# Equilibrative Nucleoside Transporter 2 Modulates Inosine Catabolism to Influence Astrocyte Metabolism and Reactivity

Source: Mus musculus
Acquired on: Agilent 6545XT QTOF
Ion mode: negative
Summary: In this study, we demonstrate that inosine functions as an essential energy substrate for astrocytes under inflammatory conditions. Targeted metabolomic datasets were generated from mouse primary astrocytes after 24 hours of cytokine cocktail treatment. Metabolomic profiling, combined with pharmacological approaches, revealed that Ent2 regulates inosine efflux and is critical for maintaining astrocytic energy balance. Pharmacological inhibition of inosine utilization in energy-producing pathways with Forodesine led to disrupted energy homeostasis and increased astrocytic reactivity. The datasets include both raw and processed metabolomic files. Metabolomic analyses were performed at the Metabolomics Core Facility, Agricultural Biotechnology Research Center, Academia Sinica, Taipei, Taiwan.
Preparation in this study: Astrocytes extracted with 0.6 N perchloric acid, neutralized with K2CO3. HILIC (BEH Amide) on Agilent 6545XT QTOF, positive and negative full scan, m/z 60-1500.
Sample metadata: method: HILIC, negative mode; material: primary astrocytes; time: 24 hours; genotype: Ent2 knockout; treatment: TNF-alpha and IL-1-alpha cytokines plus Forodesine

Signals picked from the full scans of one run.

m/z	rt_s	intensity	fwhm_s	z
86.0	240	3.1e2	4	-
308.1	244	3.5e2	5	-
115.0	246	2.7e2	4	-
153.0	249	3.4e2	4	-
220.9	253	2.7e2	4	-
114.0	256	3.6e2	3	-
574.0	256	3.1e2	2	-
173.0	258	2.9e2	3	-
220.9	259	2.9e2	4	-
318.1	260	2.3e2	2	-
154.9	264	3.0e2	13	-
324.1	267	3.0e2	3	-
272.1	269	3.3e2	3	-
100.0	272	3.1e2	2	-
72.0	278	3.4e2	2	-
217.0	292	3.3e2	14	-
78.0	294	2.9e2	3	-
136.9	296	3.6e2	4	-
217.0	311	2.8e2	7	-
428.0	314	2.9e2	2	-
181.0	327	3.3e2	4	-
512.8	327	3.3e2	4	-
198.9	328	3.3e2	5	-
173.0	336	3.2e2	2	-
362.0	338	2.8e2	2	-
173.0	340	2.9e2	2	-
67.0	343	3.1e2	13	-
610.1	345	3.5e2	3	-
141.0	349	2.9e2	5	-
641.9	354	3.2e2	4	-
435.1	358	3.5e2	6	-
173.0	362	2.9e2	4	-
176.9	365	3.1e2	3	-
131.1	365	2.9e2	3	-
403.0	369	3.4e2	3	-
265.1	375	3.1e2	2	-
234.0	380	2.6e2	4	-
265.1	382	3.5e2	4	-
217.0	382	2.8e2	4	-
175.0	388	2.6e2	3	-
217.0	390	2.9e2	5	-
265.1	391	3.6e2	20	-
216.1	403	3.0e2	4	-
167.0	409	2.5e2	4	-
66.0	420	3.2e2	8	-
234.0	422	3.6e2	11	-
80.9	425	2.9e2	7	-
66.0	427	3.0e2	5	-
257.0	430	2.6e2	6	-
292.9	451	3.1e2	7	-
167.0	456	3.6e2	30	-
189.0	459	3.0e2	7	-
234.0	460	3.0e2	3	-
292.9	462	3.2e2	5	-
221.0	463	2.3e2	3	-
80.9	465	3.2e2	7	-
116.9	473	3.2e2	26	-
198.0	475	2.8e2	6	-
66.0	476	2.9e2	9	-
221.0	477	3.2e2	7	-
83.0	477	3.0e2	3	-
167.0	481	3.6e2	17	-
116.9	489	3.0e2	6	-
258.9	490	3.4e2	12	-
417.1	490	2.6e2	5	-
198.0	490	2.6e2	4	-
66.0	495	3.3e2	16	-
198.0	495	3.1e2	2	-
221.0	496	3.3e2	7	-
483.7	505	2.6e2	3	-
83.0	506	3.4e2	8	-
198.0	506	2.8e2	9	-
80.9	515	2.9e2	7	-
416.1	519	2.8e2	5	-
221.0	520	2.8e2	2	-
417.1	523	3.5e2	13	-
483.7	524	3.0e2	12	-
477.7	524	3.5e2	4	-
336.9	526	3.1e2	8	-
233.0	526	2.6e2	6	-
80.9	532	3.5e2	16	-
234.9	536	2.8e2	7	-
684.3	537	3.6e2	8	-
66.0	537	3.2e2	8	-
137.9	539	3.1e2	13	-
336.9	539	2.7e2	3	-
116.9	543	2.2e2	2	-
416.1	546	2.9e2	6	-
66.0	547	3.2e2	3	-
66.0	555	3.2e2	8	-
260.1	556	2.5e2	5	-
199.0	556	3.0e2	3	-
416.1	556	3.0e2	2	-
233.0	557	2.5e2	3	-
80.9	561	3.1e2	5	-
116.9	562	2.7e2	4	-
233.0	564	2.9e2	4	-
66.0	565	3.5e2	19	-
234.9	568	3.6e2	26	-
463.1	568	3.5e2	5	-
416.1	568	2.8e2	12	-
426.1	570	3.3e2	5	-
469.1	574	3.1e2	6	-
120.0	576	2.8e2	3	-
221.0	577	2.6e2	3	-
80.9	578	3.5e2	6	-
260.1	578	3.4e2	8	-
120.0	580	3.1e2	5	-
484.1	584	3.5e2	9	-
416.1	585	3.3e2	14	-
478.1	590	2.8e2	5	-
116.9	591	3.1e2	9	-
120.0	591	3.2e2	8	-
469.1	593	3.3e2	5	-
372.1	593	2.6e2	5	-
260.1	595	3.4e2	20	-
617.1	595	2.7e2	5	-
396.9	595	3.3e2	22	-
80.9	595	3.2e2	4	-
489.1	595	2.4e2	3	-
281.5	597	2.5e2	6	-
272.1	598	2.8e2	4	-
120.0	602	3.5e2	9	-
344.0	604	2.6e2	4	-
372.1	604	2.5e2	4	-
478.1	605	2.5e2	3	-
467.0	606	3.5e2	6	-
234.9	606	3.2e2	30	-
80.9	608	3.2e2	8	-
282.7	608	3.1e2	3	-
260.1	611	3.5e2	5	-
467.2	612	3.3e2	4	-
456.1	614	2.9e2	7	-
478.1	615	3.6e2	19	-
344.0	617	2.8e2	6	-
489.4	618	3.3e2	23	-
234.9	621	3.2e2	3	-
617.1	623	3.2e2	9	-
347.1	623	2.5e2	3	-
489.7	623	2.8e2	2	-
221.0	625	3.1e2	6	-
97.0	627	3.5e2	23	-
544.8	628	2.5e2	5	-
456.0	628	2.8e2	3	-
281.5	628	2.5e2	5	-
466.9	629	3.6e2	4	-
281.1	629	2.9e2	5	-
344.0	630	2.8e2	9	-
272.1	631	3.0e2	3	-
237.6	632	3.6e2	4	-
347.1	633	3.2e2	5	-
489.4	634	3.6e2	9	-
62.0	634	3.5e2	8	-
301.0	634	3.1e2	10	-
471.3	636	3.5e2	4	-
372.1	636	3.1e2	9	-
281.5	637	3.4e2	6	-
489.7	637	2.6e2	7	-
233.0	638	3.6e2	15	-
478.1	638	3.0e2	6	-
198.0	638	2.8e2	5	-
544.4	639	3.3e2	18	-
344.0	639	3.2e2	12	-
468.7	639	3.0e2	10	-
550.1	639	2.4e2	4	-
272.1	640	2.5e2	5	-
116.9	640	2.9e2	5	-
456.0	641	3.2e2	6	-
396.9	641	3.1e2	8	-
608.1	642	3.1e2	4	-
617.1	643	3.5e2	14	-
281.1	646	2.7e2	3	-
208.0	647	3.5e2	6	-
301.0	647	2.6e2	8	-
489.7	649	3.3e2	3	-
489.1	649	2.7e2	6	-
544.8	650	2.5e2	3	-
337.9	651	2.6e2	3	-
281.1	652	3.1e2	5	-
97.0	654	3.5e2	12	-
344.0	655	3.1e2	12	-
451.6	657	2.9e2	7	-
396.9	658	3.6e2	17	-
544.8	658	3.0e2	3	-
373.1	660	2.6e2	3	-
237.6	661	3.3e2	7	-
233.0	661	3.5e2	21	-
281.5	661	3.0e2	8	-
469.4	662	2.8e2	5	-
281.1	663	2.8e2	4	-
312.1	664	3.0e2	3	-
301.0	665	2.7e2	6	-
97.0	666	2.9e2	5	-
483.1	668	2.9e2	8	-
208.0	670	3.5e2	13	-
469.4	670	2.7e2	3	-
199.0	671	3.3e2	4	-
456.0	672	3.4e2	6	-
116.9	672	3.3e2	7	-
623.1	673	3.2e2	4	-
